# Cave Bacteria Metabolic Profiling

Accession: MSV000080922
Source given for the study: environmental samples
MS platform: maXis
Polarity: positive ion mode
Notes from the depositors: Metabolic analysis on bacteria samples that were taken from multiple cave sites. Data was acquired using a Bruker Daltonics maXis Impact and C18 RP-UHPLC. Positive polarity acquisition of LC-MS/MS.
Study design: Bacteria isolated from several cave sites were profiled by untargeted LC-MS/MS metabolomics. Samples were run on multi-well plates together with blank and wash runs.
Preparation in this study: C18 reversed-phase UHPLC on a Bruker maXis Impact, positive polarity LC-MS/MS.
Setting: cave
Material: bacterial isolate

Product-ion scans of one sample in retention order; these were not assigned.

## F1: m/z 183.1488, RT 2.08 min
# mz|relative abundance (%)
95.974|10
97.969|100
98.958|13
98.972|11
100.930|12
102.970|10
113.962|14
116.973|18
118.942|14
128.937|18

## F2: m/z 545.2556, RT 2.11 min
# mz|relative abundance (%)
86.099|13
175.070|22
183.152|15
203.065|17
203.097|17
213.087|13
215.144|13
227.100|23
230.112|100
321.058|12

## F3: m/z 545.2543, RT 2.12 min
# mz|relative abundance (%)
129.101|19
133.058|19
185.095|15
199.110|16
203.099|22
215.137|18
230.112|100
231.116|21
286.170|15
343.203|18

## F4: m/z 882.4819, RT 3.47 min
# mz|relative abundance (%)
278.152|10
296.162|12
339.205|17
544.284|100
545.286|30
599.323|11
698.391|10
864.473|22
865.471|11
882.482|70

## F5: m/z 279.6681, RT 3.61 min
# mz|relative abundance (%)
103.053|22
120.080|100
121.083|13
126.055|14
169.133|10
171.149|43
182.118|22
195.112|10
199.144|14
263.140|16

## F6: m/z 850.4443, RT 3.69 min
# mz|relative abundance (%)
201.139|40
229.134|29
230.113|57
257.129|97
349.223|24
411.202|34
593.342|37
621.339|59
622.341|24
850.444|100

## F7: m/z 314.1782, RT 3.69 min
# mz|relative abundance (%)
103.055|8
110.072|7
120.080|46
127.085|11
143.116|7
155.082|15
217.133|100
218.136|9
245.129|34
302.152|7

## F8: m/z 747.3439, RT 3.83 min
# mz|relative abundance (%)
147.114|13
217.136|10
226.157|13
229.157|24
244.167|100
245.172|16
263.141|10
357.115|29
360.194|10
747.343|66

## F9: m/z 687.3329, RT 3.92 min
# mz|relative abundance (%)
167.081|13
183.149|10
212.103|23
217.082|25
229.154|100
230.157|16
309.145|9
440.248|13
491.231|16
534.220|16

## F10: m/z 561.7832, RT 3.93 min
# mz|relative abundance (%)
136.075|100
217.133|44
230.112|17
235.144|40
245.127|13
263.139|28
264.142|15
360.193|14
361.193|17
527.294|15

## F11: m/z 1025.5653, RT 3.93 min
# mz|relative abundance (%)
342.181|17
455.265|16
583.323|33
584.321|15
781.457|43
782.458|24
827.429|100
828.425|58
829.426|21
1025.563|79

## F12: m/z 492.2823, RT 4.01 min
# mz|relative abundance (%)
140.070|33
169.133|49
184.108|20
185.091|17
197.128|83
212.103|21
263.139|100
264.140|19
296.197|41
360.191|49

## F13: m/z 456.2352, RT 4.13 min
# mz|relative abundance (%)
119.049|8
136.076|100
137.080|13
217.134|9
229.155|10
235.144|20
292.128|16
393.190|7
405.212|10
439.195|16

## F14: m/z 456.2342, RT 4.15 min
# mz|relative abundance (%)
120.079|8
136.075|100
137.078|9
217.133|6
229.155|12
235.143|26
292.126|17
383.231|6
405.209|11
439.193|13

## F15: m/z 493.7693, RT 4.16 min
# mz|relative abundance (%)
116.070|100
136.075|57
155.081|70
183.148|43
217.134|52
235.144|30
245.127|41
252.133|36
337.222|47
365.216|25

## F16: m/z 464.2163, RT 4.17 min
# mz|relative abundance (%)
110.068|15
120.078|20
136.077|32
160.077|16
229.157|17
358.140|38
407.675|100
408.175|48
408.680|25
464.216|17

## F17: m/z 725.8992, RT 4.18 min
# mz|relative abundance (%)
169.133|10
197.127|15
245.113|100
246.117|14
296.196|22
342.180|16
395.266|12
583.322|24
584.322|10
624.368|10

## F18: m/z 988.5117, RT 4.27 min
# mz|relative abundance (%)
245.129|2
263.136|2
337.222|3
360.190|5
365.217|7
480.281|8
482.296|5
960.445|2
986.530|5
988.511|100

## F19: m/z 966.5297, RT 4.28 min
# mz|relative abundance (%)
263.139|14
360.192|100
361.195|22
381.212|4
409.209|14
459.259|3
480.281|4
508.276|18
509.280|5
607.344|7

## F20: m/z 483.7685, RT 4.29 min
# mz|relative abundance (%)
140.071|32
169.134|98
197.128|100
263.139|92
296.196|62
310.138|39
360.190|47
381.212|26
395.265|37
409.208|27

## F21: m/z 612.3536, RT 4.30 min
# mz|relative abundance (%)
171.149|68
199.108|68
199.144|100
217.136|46
227.104|60
245.127|53
342.182|57
344.180|85
455.262|47
583.319|75

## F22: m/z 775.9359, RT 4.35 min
# mz|relative abundance (%)
197.130|29
199.107|32
227.102|37
229.119|19
296.197|31
344.180|100
345.182|23
583.323|30
606.362|21
624.369|17

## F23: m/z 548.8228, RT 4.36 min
# mz|relative abundance (%)
120.080|50
140.071|36
169.134|67
197.128|100
217.133|55
245.127|34
279.168|37
296.196|84
395.264|36
473.276|78

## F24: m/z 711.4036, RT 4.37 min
# mz|relative abundance (%)
199.107|58
227.103|45
229.116|34
229.154|36
296.197|28
298.176|34
344.181|100
496.310|38
583.320|46
584.328|30

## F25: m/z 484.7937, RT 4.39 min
# mz|relative abundance (%)
120.082|22
169.133|37
197.128|36
199.107|42
280.165|26
296.195|55
298.174|62
397.244|100
478.300|23
482.262|25

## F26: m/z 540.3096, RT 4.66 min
# mz|relative abundance (%)
169.133|100
195.112|41
197.127|40
229.154|40
296.192|42
310.137|62
381.214|53
395.268|85
409.206|62
473.275|64

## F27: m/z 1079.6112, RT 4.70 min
# mz|relative abundance (%)
342.179|12
360.189|11
376.220|12
381.216|12
409.209|12
473.274|100
474.278|36
475.279|12
508.272|26
607.345|15

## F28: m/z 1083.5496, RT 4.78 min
# mz|relative abundance (%)
183.150|17
229.156|16
360.187|20
365.219|39
475.221|19
577.310|15
609.340|18
719.342|19
1055.577|19
1083.549|100

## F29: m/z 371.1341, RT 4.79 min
# mz|relative abundance (%)
95.013|80
96.015|30
146.034|78
229.069|26
230.056|22
231.125|35
257.066|44
324.189|22
325.127|53
371.135|100

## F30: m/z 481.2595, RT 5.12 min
# mz|relative abundance (%)
195.020|7
274.113|10
277.173|7
320.061|7
341.225|9
361.243|7
364.132|12
443.163|12
451.719|7
481.260|100

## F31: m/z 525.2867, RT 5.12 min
# mz|relative abundance (%)
84.076|9
170.063|11
172.096|12
183.149|10
186.127|11
264.108|12
364.670|9
416.190|9
435.169|8
525.286|100

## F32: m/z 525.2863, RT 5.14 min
# mz|relative abundance (%)
110.079|10
119.052|9
123.043|8
196.135|10
217.120|11
270.014|9
285.099|10
350.228|8
459.139|10
525.288|100

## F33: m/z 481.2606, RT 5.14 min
# mz|relative abundance (%)
127.089|10
140.079|11
172.094|21
172.131|12
254.097|18
264.985|12
320.887|10
353.143|15
471.185|11
481.260|100

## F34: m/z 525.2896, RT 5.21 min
# mz|relative abundance (%)
84.083|10
137.077|8
143.089|8
172.093|11
200.131|10
210.122|9
216.045|8
250.228|8
379.195|10
525.286|100

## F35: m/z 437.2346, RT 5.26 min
# mz|relative abundance (%)
110.981|10
162.097|10
162.936|12
183.116|12
226.126|12
229.146|13
233.191|18
397.119|10
431.239|11
437.236|100

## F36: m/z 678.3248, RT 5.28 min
# mz|relative abundance (%)
116.070|14
183.149|53
211.143|71
258.050|24
325.129|100
326.133|16
326.206|34
353.123|72
354.123|20
450.176|16

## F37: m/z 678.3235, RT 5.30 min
# mz|relative abundance (%)
116.070|14
183.149|100
211.143|68
240.041|17
258.048|21
325.129|85
326.132|26
326.206|30
353.124|83
450.176|16

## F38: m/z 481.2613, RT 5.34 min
# mz|relative abundance (%)
87.051|10
161.095|20
188.073|21
240.088|9
301.132|9
421.222|14
446.249|9
464.804|9
479.241|10
481.260|100

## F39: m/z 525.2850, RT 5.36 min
# mz|relative abundance (%)
103.062|10
105.031|10
108.857|9
242.141|9
252.074|9
266.132|9
325.174|9
409.188|9
434.100|9
525.287|100

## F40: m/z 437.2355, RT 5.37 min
# mz|relative abundance (%)
84.957|11
110.069|13
150.052|12
188.070|13
211.140|11
229.153|14
233.191|28
271.005|11
289.177|11
437.235|100

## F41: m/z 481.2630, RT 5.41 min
# mz|relative abundance (%)
84.056|12
120.080|11
129.102|12
172.097|23
183.156|17
188.070|16
211.114|12
257.111|13
286.075|13
481.262|100

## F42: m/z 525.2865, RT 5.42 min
# mz|relative abundance (%)
120.079|12
136.072|12
147.116|12
172.101|11
187.137|9
290.070|9
298.197|9
311.119|9
452.810|9
525.288|100

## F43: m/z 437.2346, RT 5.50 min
# mz|relative abundance (%)
110.069|14
129.099|8
156.142|10
213.080|8
214.118|11
226.219|9
321.147|12
332.934|9
369.149|9
437.235|100

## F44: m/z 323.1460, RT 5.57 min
# mz|relative abundance (%)
153.981|35
227.985|24
248.011|34
260.009|64
269.140|26
278.022|97
280.144|23
290.024|55
308.033|100
323.145|70

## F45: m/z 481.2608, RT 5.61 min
# mz|relative abundance (%)
121.100|8
147.029|9
172.096|17
223.095|10
274.133|8
283.121|10
297.185|8
299.090|10
390.174|8
481.261|100

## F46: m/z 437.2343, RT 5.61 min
# mz|relative abundance (%)
156.080|10
172.101|9
183.145|13
199.022|9
209.136|9
229.083|12
287.011|9
313.206|11
335.155|11
437.236|100

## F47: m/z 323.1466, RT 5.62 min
# mz|relative abundance (%)
158.096|14
245.999|23
248.009|20
251.127|25
252.129|16
260.011|43
278.024|46
290.022|60
308.032|61
323.145|100

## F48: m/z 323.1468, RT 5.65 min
# mz|relative abundance (%)
197.081|15
227.982|23
230.002|18
245.997|23
251.124|26
260.011|57
278.021|79
290.022|59
308.031|63
323.147|100

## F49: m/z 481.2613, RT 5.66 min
# mz|relative abundance (%)
110.073|12
133.040|7
142.163|6
170.061|8
179.031|7
268.117|9
287.159|9
298.352|7
303.188|7
481.261|100

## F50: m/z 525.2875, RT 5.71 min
# mz|relative abundance (%)
129.107|7
158.086|8
172.097|16
218.036|7
241.003|7
268.967|7
315.007|7
322.117|9
349.143|7
525.288|100

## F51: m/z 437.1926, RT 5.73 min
# mz|relative abundance (%)
120.043|23
165.095|26
170.014|28
178.960|25
183.145|25
211.144|23
260.112|23
286.067|26
362.961|24
437.194|100

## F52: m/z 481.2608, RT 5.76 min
# mz|relative abundance (%)
95.089|11
108.064|10
155.143|10
191.808|10
229.151|13
254.099|11
285.088|10
318.034|11
391.176|10
481.265|100

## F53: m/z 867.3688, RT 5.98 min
# mz|relative abundance (%)
110.077|8
311.255|6
437.193|9
453.167|100
454.171|27
455.167|16
456.172|5
486.707|5
600.647|5
616.791|5

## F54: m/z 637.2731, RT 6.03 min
# mz|relative abundance (%)
98.982|10
135.118|6
155.010|19
173.021|6
211.036|9
229.050|9
234.975|5
291.002|6
311.258|100
312.262|25

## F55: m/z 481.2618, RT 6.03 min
# mz|relative abundance (%)
124.084|7
129.105|8
150.057|7
171.839|8
172.098|16
254.104|8
328.815|7
360.745|7
393.164|7
481.261|100

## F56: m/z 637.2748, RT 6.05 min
# mz|relative abundance (%)
97.099|4
98.983|9
149.130|4
155.011|25
173.020|4
211.035|6
229.046|9
234.976|5
311.257|100
312.260|19

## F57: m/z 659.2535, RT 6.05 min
# mz|relative abundance (%)
176.993|61
195.004|33
256.961|22
311.260|60
312.262|22
330.994|36
349.005|78
413.206|25
641.255|26
659.255|100

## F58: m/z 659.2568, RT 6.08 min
# mz|relative abundance (%)
176.993|31
256.962|32
269.038|43
311.257|100
312.262|28
330.994|39
349.005|84
437.191|23
641.238|25
659.255|60

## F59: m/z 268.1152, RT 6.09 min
# mz|relative abundance (%)
89.060|47
91.054|53
136.927|54
146.988|53
158.193|70
172.095|52
186.115|63
186.221|100
199.134|48
223.135|47

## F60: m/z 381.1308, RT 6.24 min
# mz|relative abundance (%)
111.037|10
202.008|12
219.174|13
301.032|11
310.006|11
313.205|12
331.216|12
341.240|11
361.134|12
381.131|100
